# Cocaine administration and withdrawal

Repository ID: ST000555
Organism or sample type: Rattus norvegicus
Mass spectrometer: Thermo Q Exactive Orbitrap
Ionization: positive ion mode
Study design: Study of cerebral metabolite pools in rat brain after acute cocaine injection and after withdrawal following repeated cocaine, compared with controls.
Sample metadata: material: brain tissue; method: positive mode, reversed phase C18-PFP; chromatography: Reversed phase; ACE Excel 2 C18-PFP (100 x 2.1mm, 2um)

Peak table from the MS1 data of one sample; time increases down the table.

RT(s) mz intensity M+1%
49 602.9 2.0e5 26
50 522.0 7.4e5 21
50 504.7 5.2e5 19
51 255.0 2.3e6 12
53 150.1 1.3e6 11
54 666.8 9.5e5 31
54 683.9 5.7e5 29
54 666.2 2.2e5 -
54 135.1 1.4e5 -
55 278.1 1.1e6 14
55 160.2 4.2e5 12
56 416.8 1.4e5 15
56 136.1 2.8e5 -
56 433.9 1.7e5 15
57 257.1 1.6e5 -
57 666.9 7.9e5 21
57 684.0 4.8e5 30
57 174.1 1.7e5 -
58 784.0 6.6e5 33
58 209.9 2.8e5 13
58 234.2 2.8e5 -
59 118.1 2.9e7 6
59 234.9 1.0e6 13
59 487.0 1.4e5 16
59 177.9 1.4e5 -
59 146.1 8.2e5 8
59 244.0 4.8e5 12
61 946.1 1.5e5 30
62 828.1 2.3e5 -
62 130.2 2.2e5 -
63 189.2 2.8e5 15
63 828.9 1.2e6 29
63 846.0 5.4e5 37
63 845.3 1.4e5 -
65 252.2 1.7e5 9
65 204.1 1.7e5 -
66 170.1 9.0e6 8
66 998.0 4.5e5 31
66 130.2 2.7e5 14
67 185.0 1.6e5 -
67 169.1 1.4e6 -
67 336.8 5.4e5 15
67 504.5 3.2e5 23
67 672.3 2.7e5 34
67 124.1 1.2e6 -
68 153.1 2.7e7 6
68 304.8 2.2e5 11
68 488.5 1.8e5 15
68 701.4 2.1e5 29
68 349.9 1.8e5 13
68 533.2 1.4e5 -
68 198.1 5.4e6 10
68 150.1 3.3e6 9
68 394.9 1.4e5 27
69 280.1 5.0e6 13
69 990.9 3.9e5 43
69 123.1 2.3e5 -
70 137.1 7.0e5 8
70 230.1 2.0e5 16
70 114.2 8.3e5 10
70 166.1 2.2e5 19
73 666.7 1.6e5 -
74 658.4 3.2e5 -
74 666.4 1.7e5 -
74 657.8 2.5e5 -
74 747.4 2.4e5 -
75 739.1 6.2e5 -
75 316.2 2.6e5 22
75 317.5 1.5e5 -
75 747.8 4.3e5 7
75 819.9 5.2e5 76
75 828.5 2.7e5 -
75 829.1 2.5e5 -
76 901.1 5.7e5 24
76 909.8 3.6e5 26
76 901.5 7.1e5 -
76 202.2 3.7e5 15
76 982.1 3.1e5 24
77 153.1 4.6e5 10
77 259.1 2.7e5 -
77 990.6 1.9e5 32
77 124.1 5.4e5 -
77 107.2 3.3e5 5
77 139.0 3.3e5 9
77 312.1 1.8e5 15
77 391.0 1.5e5 17
78 330.7 3.2e5 -
78 332.1 2.2e5 13
78 225.1 9.6e6 11
78 241.1 5.1e5 12
78 448.8 1.4e5 22
78 130.1 9.0e5 10
78 353.7 6.7e5 17
78 223.1 4.2e5 -
78 162.0 2.8e5 -
78 348.1 1.6e5 12
79 147.0 2.0e5 -
80 233.2 5.6e5 12
80 488.7 4.7e5 18
80 374.2 1.7e5 -
80 186.1 7.3e6 10
80 429.7 8.3e5 21
80 669.2 2.3e5 -
80 374.9 2.0e5 -
80 425.0 1.5e5 -
80 428.9 1.5e5 -
81 182.1 8.3e6 10
81 222.1 7.4e5 -
81 425.7 6.5e5 21
81 370.9 3.5e5 16
81 268.1 2.3e5 25
81 366.9 2.1e5 25
81 190.1 1.6e5 13
81 245.1 1.2e6 11
82 326.1 1.7e5 22
82 118.2 6.2e5 -
82 196.1 6.0e5 10
83 174.2 1.7e5 -
84 238.1 8.4e5 12
84 119.1 8.0e5 6
84 136.0 4.0e5 11
84 150.9 2.3e5 -
84 181.1 1.7e5 -
84 386.0 2.9e5 -
84 145.2 1.6e5 -
85 164.2 2.9e5 11
85 102.2 2.8e5 13
86 135.1 1.7e5 -
86 152.1 1.6e5 -
87 312.7 7.1e5 -
87 468.4 5.9e5 12
87 268.1 1.9e5 -
87 423.9 1.4e5 19
88 252.2 5.1e5 8
88 537.9 2.7e5 26
88 501.0 2.2e5 24
88 503.2 1.6e5 32
88 132.1 2.7e7 7
88 262.8 1.0e6 14
88 262.1 1.7e5 -
88 86.2 1.5e5 -
90 284.0 1.9e6 14
90 551.1 1.9e5 -
90 269.0 3.4e6 12
90 551.8 1.0e6 19
90 536.2 1.9e5 -
90 536.8 2.6e6 22
90 698.8 1.4e5 33
91 402.7 1.6e6 23
91 402.0 1.4e5 -
91 135.1 3.1e7 7
91 399.6 4.8e5 20
91 89.3 1.4e5 -
92 265.8 9.3e5 16
92 132.2 2.1e7 7
92 262.8 5.9e5 15
93 96.1 1.4e5 -
94 159.1 5.2e5 11
95 126.1 3.5e5 13
95 310.2 2.4e5 21
96 456.0 1.6e5 -
96 239.1 1.5e5 18
96 294.1 3.0e6 14
96 180.2 5.8e5 18
98 371.1 5.7e5 18
98 288.1 3.4e5 18
98 285.0 2.4e5 14
100 183.1 2.7e5 -
101 198.1 3.5e5 14
101 285.1 1.9e5 16
102 423.3 1.8e5 -
103 348.1 1.4e5 23
104 209.1 7.3e6 12
106 249.1 1.9e5 -
110 251.2 1.4e5 21
111 413.9 2.2e5 20
111 360.2 3.7e5 -
112 174.2 2.3e7 9
112 347.0 8.2e5 16
112 346.3 2.1e5 -
112 172.3 1.4e5 -
112 247.2 4.3e5 12
113 166.1 2.2e7 9
113 330.8 8.0e5 22
114 198.1 3.9e6 10
114 362.7 3.0e5 14
116 328.1 1.4e6 17
116 360.2 2.2e5 -
118 352.9 1.6e5 -
118 519.9 5.9e5 27
118 269.1 1.1e6 13
118 196.1 3.4e5 -
120 133.1 2.2e5 11
120 150.1 2.2e5 -
121 451.6 1.5e5 -
122 220.1 4.0e6 9
122 438.7 3.1e5 20
122 461.0 1.6e5 20
123 384.2 2.0e5 25
123 375.0 7.2e5 24
